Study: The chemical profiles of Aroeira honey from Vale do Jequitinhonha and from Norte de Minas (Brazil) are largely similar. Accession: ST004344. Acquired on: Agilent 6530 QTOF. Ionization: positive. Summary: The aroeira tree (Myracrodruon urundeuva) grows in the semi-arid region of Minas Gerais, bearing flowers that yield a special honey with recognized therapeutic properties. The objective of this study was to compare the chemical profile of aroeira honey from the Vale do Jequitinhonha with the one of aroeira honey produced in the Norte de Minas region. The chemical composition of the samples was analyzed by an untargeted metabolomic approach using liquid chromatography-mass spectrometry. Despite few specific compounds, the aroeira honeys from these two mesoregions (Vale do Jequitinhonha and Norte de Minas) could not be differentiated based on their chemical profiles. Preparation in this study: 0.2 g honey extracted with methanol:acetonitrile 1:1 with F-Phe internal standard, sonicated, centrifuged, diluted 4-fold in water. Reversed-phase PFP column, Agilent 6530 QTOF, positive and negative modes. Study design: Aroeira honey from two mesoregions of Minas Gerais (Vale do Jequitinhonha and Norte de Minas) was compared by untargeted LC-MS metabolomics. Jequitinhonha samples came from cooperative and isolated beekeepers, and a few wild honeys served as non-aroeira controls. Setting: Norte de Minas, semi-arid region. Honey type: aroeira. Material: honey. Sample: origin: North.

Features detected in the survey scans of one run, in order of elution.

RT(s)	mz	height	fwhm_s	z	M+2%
489	356.134	2.2e3	5	-	-
489	204.061	1.7e3	4	-	-
489	120.953	1.7e3	4	-	-
489	150.126	1.4e3	9	-	-
489	279.158	1.7e3	13	-	-
489	165.053	1.6e3	7	-	-
489	122.966	1.4e3	7	-	-
489	530.207	1.4e3	5	-	-
490	273.124	1.4e3	7	-	-
490	136.082	1.2e3	4	-	-
490	105.033	1.1e3	13	-	-
490	398.182	1.7e3	6	-	-
490	137.963	1.3e3	12	-	-
490	565.265	1.2e3	5	-	-
491	329.172	1.6e3	23	-	-
491	127.075	1.3e3	7	-	-
491	287.106	1.3e3	5	-	-
492	250.094	1.2e3	4	-	-
492	360.103	1.9e3	5	-	-
492	325.121	1.4e3	2	-	-
492	141.957	1.3e3	9	-	-
493	347.124	2.7e3	6	-	-
493	451.167	2.4e3	5	-	-
493	183.099	1.1e3	3	-	-
494	321.144	4.4e3	9	1	-
494	304.136	1.6e3	6	-	-
494	161.059	1.5e3	21	-	-
494	158.060	1.4e3	11	-	-
494	276.123	3.2e3	8	1	-
494	218.065	2.2e3	7	-	-
494	189.073	1.8e3	6	-	-
494	411.114	1.4e3	4	-	-
494	167.106	1.1e3	8	-	-
495	331.130	4.2e3	13	-	-
495	238.097	2.0e3	4	-	-
495	124.040	1.3e3	10	-	-
495	225.109	4.9e3	7	-	-
495	331.129	4.2e3	9	-	-
495	156.080	1.7e3	9	-	-
495	258.112	1.4e3	6	-	-
495	310.124	1.1e3	5	-	-
495	213.062	1.1e3	4	-	-
496	303.135	4.3e3	8	-	-
496	332.118	2.7e3	7	-	-
496	211.087	2.5e3	3	-	-
496	390.137	2.1e3	5	-	-
496	132.081	1.7e3	10	-	-
496	205.098	1.5e3	6	-	-
496	217.103	1.2e3	14	-	-
496	317.185	3.5e3	4	1	-
496	422.229	1.1e3	5	-	-
497	135.044	2.5e3	5	-	-
497	237.127	1.8e3	6	-	-
497	152.981	1.5e3	28	-	-
497	218.117	1.3e3	3	-	-
497	294.134	1.2e3	4	-	-
497	137.964	1.1e3	12	-	-
497	259.107	1.1e3	6	-	-
497	290.113	2.7e3	4	1	-
497	257.188	2.4e3	4	-	-
497	398.180	1.4e3	6	-	-
498	113.963	2.2e3	133	-	-
498	119.073	1.6e3	5	-	-
499	355.186	3.0e3	4	-	-
499	410.134	2.1e3	5	-	-
499	185.108	1.8e3	12	-	-
500	360.106	2.1e3	21	-	-
500	325.166	1.1e3	11	-	-
500	120.951	1.1e3	6	-	-
500	287.109	1.3e3	5	-	-
500	363.116	1.1e3	4	-	-
500	208.106	1.1e3	5	-	-
500	158.997	1.1e3	5	-	-
501	174.075	1.3e3	3	-	-
501	351.148	1.1e3	10	-	-
501	149.059	1.8e3	10	-	-
502	232.133	4.1e3	13	1	-
502	274.107	2.1e3	5	-	-
502	133.927	1.9e3	8	-	-
502	353.302	1.7e3	13	-	-
502	133.065	1.5e3	6	-	-
502	304.129	4.3e3	4	-	-
502	390.138	1.2e3	7	-	-
503	267.119	2.7e3	3	-	-
503	289.119	1.6e3	7	-	-
503	156.078	1.5e3	5	-	-
503	231.120	1.3e3	6	-	-
503	463.172	1.4e3	8	-	-
504	112.955	1.6e3	36	-	-
504	327.132	1.2e3	9	-	-
504	127.072	1.1e3	3	-	-
505	279.133	3.6e3	3	1	-
505	283.173	1.9e3	5	-	-
505	134.894	1.3e3	12	-	-
505	216.978	1.1e3	13	-	-
505	355.186	3.7e3	4	1	-
505	199.086	1.7e3	5	-	-
505	349.092	1.3e3	5	-	-
505	365.109	1.1e3	6	-	-
506	261.127	2.3e3	6	-	-
506	400.147	1.6e3	4	-	-
506	289.093	1.5e3	3	-	-
506	127.074	1.3e3	9	-	-
506	107.085	1.1e3	6	-	-
506	334.108	1.4e3	14	-	-
507	167.032	1.3e3	20	-	-
507	361.145	1.2e3	6	-	-
507	499.142	3.0e3	4	1	-
507	149.058	1.9e3	5	-	-
507	304.123	1.1e3	2	-	-
508	133.927	1.9e3	27	-	-
508	217.103	1.4e3	8	-	-
508	422.228	1.3e3	5	-	-
508	315.154	1.3e3	6	-	-
508	244.941	2.0e3	31	-	-
508	135.045	1.6e3	4	-	-
508	507.268	1.5e3	5	-	-
509	333.144	1.1e3	3	-	-
509	137.059	2.7e3	6	-	-
509	116.070	1.6e3	5	-	-
509	325.153	1.4e3	4	-	-
510	287.109	2.5e3	4	-	-
510	507.261	1.3e3	7	-	-
510	302.106	1.2e3	5	-	-
510	362.162	1.1e3	3	-	-
510	337.137	1.8e3	6	-	-
510	294.135	1.1e3	4	-	-
510	151.074	1.1e3	6	-	-
511	325.117	4.6e3	6	1	-
511	353.120	3.7e3	5	1	-
511	211.087	1.7e3	6	-	-
511	136.075	1.2e3	6	-	-
511	422.224	1.1e3	7	-	-
511	325.120	5.0e3	3	1	-
511	303.135	1.2e3	8	-	-
512	214.086	1.5e3	4	-	-
512	241.096	1.3e3	5	-	-
512	342.157	1.3e3	6	-	-
512	152.982	1.2e3	14	-	-
512	240.942	2.8e3	153	-	-
512	169.077	2.6e3	3	-	-
512	128.050	1.6e3	8	-	-
512	320.187	1.2e3	3	-	-
512	353.302	1.2e3	6	-	-
513	279.159	1.2e3	9	-	-
513	342.151	1.8e3	4	-	-
513	136.111	1.2e3	14	-	-
514	161.106	4.5e3	5	-	-
514	162.111	1.4e3	9	-	-
514	123.098	1.3e3	22	-	-
514	135.079	1.3e3	11	-	-
514	527.297	1.2e3	4	-	-
514	551.384	1.1e3	4	-	-
514	347.126	3.0e3	3	-	-
514	479.166	2.4e3	4	-	-
514	294.993	2.1e3	5	-	-
514	157.076	1.4e3	5	-	-
514	405.159	1.2e3	7	-	-
514	289.052	1.1e3	4	-	-
515	447.132	4.4e3	4	1	-
515	275.049	2.3e3	10	-	-
515	127.054	2.2e3	4	-	-
515	365.107	1.8e3	3	-	-
515	387.152	1.3e3	7	-	-
515	447.135	4.1e3	4	1	-
515	469.119	1.4e3	4	-	-
515	147.097	1.3e3	5	-	-
515	341.020	1.2e3	5	-	-
515	475.135	1.1e3	4	-	-
516	289.118	4.6e3	4	1	-
516	116.056	2.9e3	4	-	-
516	425.141	2.1e3	3	-	-
516	376.101	1.6e3	8	-	-
516	297.028	1.4e3	9	-	-
516	241.091	1.4e3	8	-	-
516	465.187	2.0e3	6	-	-
516	261.129	1.3e3	9	-	-
516	435.176	1.2e3	4	-	-
516	301.003	1.1e3	6	-	-
517	158.082	1.3e3	4	-	-
517	382.145	1.1e3	13	-	-
517	103.054	1.5e3	8	-	-
517	247.107	1.4e3	3	-	-
518	365.133	2.0e3	3	-	-
518	244.095	1.6e3	4	-	-
518	151.075	1.1e3	4	-	-
518	149.061	1.7e3	6	-	-
518	353.300	1.3e3	9	-	-
518	297.089	1.2e3	7	-	-
519	121.065	2.2e3	4	-	-
519	127.072	1.2e3	6	-	-
519	176.070	1.1e3	5	-	-
519	347.122	3.9e3	15	-	-
519	149.057	1.9e3	15	-	-
519	315.153	1.8e3	4	-	-
519	329.172	1.5e3	7	-	-
519	340.163	1.4e3	5	-	-
519	123.099	1.3e3	9	-	-
519	261.044	1.3e3	6	-	-
519	431.181	1.2e3	5	-	-
519	133.064	1.1e3	13	-	-
520	280.146	2.2e3	5	-	-
520	166.959	1.1e3	12	-	-
520	406.142	1.9e3	3	-	-
520	127.038	1.5e3	13	-	-
521	405.165	3.9e3	4	-	-
521	287.105	2.5e3	8	-	-
521	161.058	1.4e3	7	-	-
521	943.988	1.3e3	6	-	-
521	293.148	1.2e3	6	-	-
521	267.121	1.5e3	4	-	-
521	116.931	1.4e3	13	-	-
521	349.134	1.4e3	3	-	-
521	286.118	1.2e3	4	-	-
522	275.146	5.1e3	8	1	-
522	304.129	2.5e3	5	-	-
522	265.023	1.5e3	30	-	-
522	279.158	1.5e3	11	-	-
522	111.044	1.3e3	23	-	-
522	194.118	1.2e3	14	-	-
522	283.108	1.6e3	6	-	-
522	334.106	1.6e3	12	-	-
522	142.049	1.2e3	3	-	-
522	134.942	1.1e3	6	-	-
523	122.967	1.2e3	20	-	-
523	152.905	1.2e3	5	-	-
523	108.080	1.4e3	9	-	-
524	373.182	4.2e3	5	-	-
524	158.060	2.1e3	5	-	-
524	349.139	1.6e3	5	-	-
524	271.108	2.9e3	5	1	-
524	305.156	1.4e3	4	-	-
524	161.060	1.3e3	14	-	-
524	198.078	1.2e3	4	-	-
525	211.086	4.2e3	5	-	-
525	152.981	1.3e3	13	-	-
525	263.140	1.2e3	7	-	-
526	155.154	4.2e3	11	-	-
526	319.129	1.8e3	9	-	-
526	170.996	1.2e3	16	-	-
526	241.943	2.2e3	12	-	-
526	109.028	2.0e3	11	-	-
526	376.101	1.5e3	7	-	-
527	499.142	3.6e3	3	1	-
527	114.091	2.7e3	13	-	-
527	349.097	1.4e3	23	-	-
528	151.112	2.0e3	4	-	-
528	273.118	1.3e3	3	-	-
528	167.034	1.1e3	10	-	-
528	127.073	1.1e3	7	-	-
529	376.195	1.2e3	3	-	-
529	169.122	2.8e3	4	-	-
529	243.092	2.6e3	3	-	-
529	123.117	2.0e3	8	-	-
529	279.069	1.5e3	4	-	-
530	209.115	3.7e3	8	-	-
530	387.147	2.1e3	3	-	-
530	315.155	1.5e3	12	-	-
530	223.001	2.1e3	8	-	-
530	629.185	1.3e3	2	-	-
530	310.146	1.3e3	5	-	-
531	136.075	4.1e3	7	-	-
531	234.031	3.1e3	7	-	-
531	329.166	2.2e3	7	-	-
531	407.136	2.0e3	6	-	-
531	235.027	1.9e3	11	-	-
531	222.015	1.8e3	6	-	-
531	102.506	1.7e3	5	-	-
531	281.027	1.5e3	3	-	-
531	137.966	1.3e3	5	-	-
531	210.987	1.2e3	8	-	-
531	211.147	1.2e3	6	-	-
531	122.036	1.1e3	9	-	-
531	300.978	3.8e3	7	-	-
531	431.068	3.7e3	5	1	-
531	253.028	3.6e3	6	-	-
531	569.147	3.4e3	4	1	30
531	176.038	2.4e3	4	-	-
531	331.133	2.2e3	9	-	-
531	193.017	2.2e3	7	-	-
531	143.046	2.0e3	6	-	-
531	538.138	1.8e3	5	-	-
531	353.119	1.7e3	4	-	-
531	192.991	1.7e3	6	-	-
531	359.132	1.2e3	7	-	-
531	356.078	1.2e3	3	-	-
531	391.077	1.1e3	3	-	-
532	369.083	4.9e3	4	1	23
532	118.980	4.1e3	6	-	-
532	156.033	3.9e3	4	2	-
532	449.076	3.6e3	4	1	-
532	393.298	2.9e3	7	-	-
532	401.076	2.8e3	5	-	-
532	360.106	2.6e3	7	-	-
532	147.983	2.4e3	5	-	-
532	623.076	2.4e3	5	1	-
532	414.269	2.3e3	11	-	-
532	162.038	2.1e3	5	-	-
532	827.114	1.8e3	5	-	-
532	833.131	1.8e3	4	1	-
532	589.117	1.8e3	4	-	-
532	154.044	1.7e3	3	-	-
532	501.045	1.6e3	4	-	-
532	207.029	1.6e3	8	-	-
532	635.108	1.5e3	4	-	-
532	210.961	1.5e3	7	-	-
532	107.049	1.4e3	10	-	-
532	441.299	1.4e3	12	-	-
532	549.106	1.3e3	3	-	-
532	363.078	1.3e3	5	-	-
532	789.155	1.2e3	4	-	-
532	160.991	1.2e3	10	-	-
532	345.040	1.1e3	7	-	-
532	605.111	1.1e3	2	-	-
532	254.951	4.1e3	7	-	-
532	629.091	4.1e3	5	1	-
532	205.028	3.8e3	6	-	-
532	225.034	3.2e3	5	-	-
532	583.132	3.1e3	5	-	-
532	805.132	2.6e3	5	1	-
532	105.040	2.5e3	3	-	-
532	345.149	2.4e3	6	-	-
532	256.948	2.0e3	5	-	-
532	321.095	1.8e3	6	-	-
532	307.152	1.6e3	5	-	-
532	108.056	1.6e3	9	-	-
532	148.037	1.5e3	6	-	-
532	178.084	1.4e3	4	-	-
532	243.002	1.4e3	5	-	-
532	565.123	1.4e3	3	-	-
532	389.077	1.3e3	3	-	-
532	119.049	1.3e3	12	-	-
532	601.101	1.2e3	2	-	-
532	389.168	1.2e3	7	-	-
532	160.084	1.1e3	4	-	-
533	238.979	2.7e3	9	-	-
533	303.012	1.6e3	5	-	-
533	204.009	1.5e3	3	-	-
533	136.051	1.4e3	8	-	-
533	133.028	1.3e3	6	-	-
533	264.979	4.0e3	7	-	-
533	287.109	2.2e3	9	-	-
533	365.107	1.9e3	5	-	-
533	535.233	1.5e3	5	-	-
533	228.033	1.5e3	4	-	-
533	347.081	1.3e3	5	-	-
533	681.222	1.2e3	6	-	-
533	123.045	1.2e3	6	-	-
533	463.168	1.2e3	17	-	-
533	414.165	1.1e3	5	-	-
533	120.056	1.1e3	5	-	-
534	195.093	1.6e3	5	-	-
534	135.080	1.2e3	17	-	-
534	414.169	1.1e3	3	-	-
534	143.073	2.4e3	5	-	-
534	117.069	2.0e3	4	-	-
534	305.150	1.6e3	5	-	-
534	261.129	1.5e3	14	-	-
534	353.303	1.4e3	15	-	-
534	355.130	1.4e3	6	-	-
534	255.115	1.3e3	9	-	-
534	399.126	1.2e3	14	-	-
535	513.158	2.0e3	5	-	-
535	115.054	1.7e3	5	-	-
535	170.071	1.5e3	6	-	-
535	267.120	5.2e3	3	1	-
535	315.158	1.4e3	5	-	-
535	105.034	1.4e3	9	-	-
535	343.132	1.3e3	10	-	-
535	359.133	1.2e3	6	-	-
535	255.111	1.2e3	4	-	-
535	243.939	1.1e3	10	-	-
536	281.099	1.7e3	6	-	-
536	334.104	1.6e3	4	-	-
536	108.080	1.3e3	19	-	-
536	200.164	1.3e3	9	-	-
536	161.061	1.3e3	4	-	-
536	104.105	1.2e3	6	-	-
537	365.154	1.2e3	7	-	-
537	265.025	1.2e3	7	-	-
537	299.103	4.4e3	4	-	-
537	133.064	2.4e3	5	-	-
537	327.202	2.3e3	6	-	-
537	257.092	1.9e3	3	-	-
537	461.157	1.2e3	5	-	-
537	259.113	1.1e3	7	-	-
537	123.080	1.1e3	21	-	-
537	337.089	1.1e3	7	-	-
538	344.229	1.1e3	3	-	-
538	151.075	2.3e3	6	-	-
538	409.153	2.1e3	5	-	-
538	345.149	1.5e3	7	-	-
538	149.063	1.3e3	4	-	-
538	128.144	1.2e3	5	-	-
538	152.902	1.1e3	4	-	-
539	118.064	3.4e3	8	-	-
539	117.057	3.2e3	10	-	-
539	351.133	3.0e3	6	1	-
539	263.070	2.5e3	5	-	-
539	261.038	1.4e3	3	-	-
